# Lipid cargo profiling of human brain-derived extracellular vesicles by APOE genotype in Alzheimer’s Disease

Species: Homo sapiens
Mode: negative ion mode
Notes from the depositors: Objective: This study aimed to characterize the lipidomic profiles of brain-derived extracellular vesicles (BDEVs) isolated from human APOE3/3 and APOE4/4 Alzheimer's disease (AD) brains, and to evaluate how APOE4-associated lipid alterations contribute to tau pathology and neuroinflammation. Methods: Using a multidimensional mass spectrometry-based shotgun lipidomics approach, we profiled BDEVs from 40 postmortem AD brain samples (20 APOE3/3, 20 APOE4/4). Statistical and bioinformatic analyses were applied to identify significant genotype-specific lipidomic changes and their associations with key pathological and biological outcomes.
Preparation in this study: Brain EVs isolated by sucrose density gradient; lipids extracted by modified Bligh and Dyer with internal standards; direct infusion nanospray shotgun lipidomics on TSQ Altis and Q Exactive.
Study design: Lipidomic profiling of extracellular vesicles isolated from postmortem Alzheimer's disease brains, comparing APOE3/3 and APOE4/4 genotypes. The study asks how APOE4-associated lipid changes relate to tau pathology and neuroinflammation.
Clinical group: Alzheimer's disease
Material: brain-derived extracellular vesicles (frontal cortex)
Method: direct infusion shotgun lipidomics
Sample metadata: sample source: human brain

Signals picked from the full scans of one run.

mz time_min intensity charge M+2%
698.471 2.44 1.3e5 - -
701.494 2.45 1.1e5 - -
736.487 2.48 6.9e4 2 -
752.558 2.49 1.0e5 1 -
866.521 2.49 8.5e4 - -
965.561 2.49 7.2e4 - -
668.379 2.49 7.5e4 - -
859.532 2.50 1.5e5 - -
772.520 2.50 8.7e4 - -
694.957 2.50 6.9e4 - -
740.012 2.50 6.8e4 - -
915.525 2.51 8.0e4 - -
783.537 2.51 7.6e4 - -
660.955 2.51 6.8e4 - -
845.537 2.52 7.3e4 - -
614.528 2.52 7.2e4 - -
823.628 2.54 6.6e4 - -
752.558 2.57 1.1e5 - -
710.623 2.57 7.9e4 - -
599.320 2.57 7.4e4 - -
912.569 2.57 6.8e4 - -
851.659 2.58 9.5e4 - -
782.566 2.58 8.0e4 - -
819.552 2.58 7.6e4 - -
608.321 2.58 6.9e4 - -
845.630 2.59 6.7e4 - -
930.635 2.60 8.6e4 - -
922.658 2.62 7.1e4 - -
715.570 2.63 6.8e4 - -
918.667 2.64 9.8e4 - -
634.337 2.66 6.5e4 - -
859.531 2.67 1.4e5 - -
889.565 2.67 6.6e4 - -
841.536 2.68 9.1e4 - -
943.804 2.68 8.4e4 - -
866.520 2.68 8.3e4 - -
845.537 2.68 8.2e4 - -
736.487 2.68 7.8e4 - -
835.647 2.68 7.7e4 - -
843.538 2.68 7.6e4 - -
668.379 2.68 7.2e4 - -
601.461 2.68 7.1e4 - -
851.527 2.68 7.1e4 - -
965.561 2.68 7.1e4 - -
656.511 2.68 6.6e4 - -
794.508 2.68 6.6e4 - -
823.627 2.68 6.5e4 - -
787.569 2.69 7.6e4 - -
710.471 2.69 6.7e4 - -
819.615 2.70 6.6e4 - -
642.946 2.71 6.6e4 - -
790.537 2.75 1.8e5 - -
859.531 2.75 1.4e5 - -
793.559 2.76 8.8e4 - -
832.514 2.76 8.7e4 - -
886.509 2.76 8.1e4 - -
692.943 2.76 8.0e4 - -
854.521 2.77 8.1e4 - -
811.569 2.77 7.1e4 - -
858.624 2.77 6.8e4 - -
868.607 2.77 6.6e4 - -
656.511 2.78 6.7e4 - -
875.678 2.81 1.0e5 - -
860.537 2.81 1.0e5 - -
794.568 2.81 9.7e4 - -
559.953 2.81 8.9e4 - -
710.952 2.81 7.6e4 - -
986.936 2.81 7.5e4 - -
908.944 2.81 7.0e4 - -
827.561 2.81 6.9e4 - -
868.535 2.81 6.8e4 - -
819.552 2.81 6.5e4 - -
736.487 2.82 9.2e4 - -
594.379 2.82 8.6e4 - -
772.520 2.82 7.7e4 - -
660.554 2.82 6.8e4 - -
842.627 2.84 7.2e4 - -
752.559 2.86 1.2e5 - -
737.510 2.86 8.7e4 - -
744.954 2.86 8.1e4 - -
671.595 2.86 6.7e4 - -
867.521 2.86 6.6e4 - -
798.485 2.87 8.2e4 - -
873.679 2.88 8.5e4 - -
804.539 2.88 7.4e4 - -
715.004 2.88 7.4e4 - -
765.553 2.90 1.2e5 - -
912.569 2.90 8.3e4 - -
763.570 2.90 8.9e4 - -
853.509 2.90 8.8e4 - -
794.568 2.90 8.6e4 - -
854.521 2.90 7.9e4 - -
796.600 2.90 6.6e4 - -
752.561 2.91 1.1e5 - -
918.670 2.91 9.2e4 - -
715.569 2.91 9.1e4 - -
854.502 2.91 7.8e4 - -
859.531 2.92 1.1e5 - -
799.566 2.92 7.9e4 - -
871.536 2.92 6.9e4 - -
710.973 2.93 8.0e4 - -
580.363 2.94 6.5e4 - -
893.538 2.96 6.7e4 - -
894.945 2.97 7.7e4 - -
702.546 2.97 7.2e4 - -
935.670 2.97 6.6e4 - -
800.502 2.98 9.6e4 - -
772.521 2.98 8.0e4 - -
794.507 2.98 7.5e4 - -
859.532 2.99 1.4e5 - -
819.536 2.99 9.3e4 - -
660.955 2.99 6.6e4 - -
902.605 3.00 9.2e4 - -
756.518 3.00 7.7e4 - -
869.554 3.00 6.8e4 - -
838.524 3.00 6.5e4 - -
582.438 3.01 9.3e4 - -
868.535 3.01 6.6e4 - -
661.547 3.01 6.5e4 - -
758.491 3.02 6.8e4 - -
627.476 3.03 6.8e4 - -
668.379 3.04 6.6e4 - -
592.362 3.05 9.7e4 - -
736.989 3.05 9.1e4 - -
893.538 3.05 8.4e4 - -
682.508 3.05 6.9e4 - -
556.304 3.05 6.6e4 - -
772.520 3.09 7.2e4 - -
794.568 3.10 8.8e4 - -
727.492 3.10 6.8e4 - -
752.557 3.11 8.9e4 - -
811.570 3.11 6.8e4 - -
900.528 3.11 9.8e4 - -
835.568 3.11 8.3e4 - -
844.539 3.11 6.9e4 - -
700.485 3.12 8.2e4 - -
947.515 3.12 7.5e4 - -
593.372 3.12 7.4e4 - -
660.554 3.12 6.8e4 - -
845.611 3.13 9.3e4 - -
580.363 3.13 8.2e4 - -
804.955 3.13 7.9e4 - -
965.561 3.13 7.2e4 - -
871.536 3.13 6.7e4 - -
592.949 3.15 7.2e4 - -
830.551 3.16 7.7e4 - -
608.321 3.16 7.3e4 - -
752.558 3.18 9.3e4 - -
701.494 3.18 8.0e4 - -
799.566 3.18 7.8e4 - -
819.615 3.18 6.8e4 - -
918.664 3.19 1.2e5 - -
781.573 3.19 9.1e4 - -
894.626 3.19 8.8e4 - -
930.636 3.19 8.2e4 - -
650.368 3.19 8.0e4 - -
656.511 3.19 7.9e4 - -
655.563 3.19 7.2e4 - -
740.012 3.19 6.6e4 - -
779.544 3.19 6.6e4 - -
602.176 3.22 6.8e4 - -
793.559 3.22 6.5e4 - -
843.538 3.25 7.9e4 - -
710.973 3.26 7.9e4 - -
787.569 3.26 7.9e4 - -
936.843 3.27 7.5e4 - -
614.528 3.27 6.7e4 - -
859.530 3.28 1.6e5 - -
850.636 3.28 7.0e4 - -
715.570 3.28 6.7e4 - -
792.938 3.29 7.6e4 - -
935.670 3.29 7.3e4 - -
694.957 3.30 6.8e4 - -
752.559 3.31 1.1e5 - -
763.570 3.31 7.9e4 - -
851.659 3.31 1.1e5 - -
826.559 3.31 9.0e4 - -
737.511 3.31 7.7e4 - -
845.630 3.31 7.4e4 - -
782.567 3.31 6.9e4 - -
854.521 3.32 9.8e4 - -
729.563 3.32 7.6e4 - -
811.569 3.32 6.9e4 - -
894.625 3.33 1.1e5 - -
630.207 3.33 9.5e4 - -
692.943 3.33 9.5e4 - -
736.989 3.33 9.3e4 - -
800.507 3.33 9.3e4 - -
763.511 3.33 7.3e4 - -
854.502 3.33 7.2e4 - -
836.621 3.33 6.6e4 - -
859.531 3.34 1.2e5 1 -
830.519 3.34 1.0e5 - -
710.472 3.34 8.5e4 - -
918.544 3.34 8.1e4 - -
660.955 3.34 7.2e4 - -
709.442 3.34 6.9e4 - -
634.336 3.35 6.7e4 - -
659.947 3.37 7.8e4 - -
559.953 3.38 8.6e4 - -
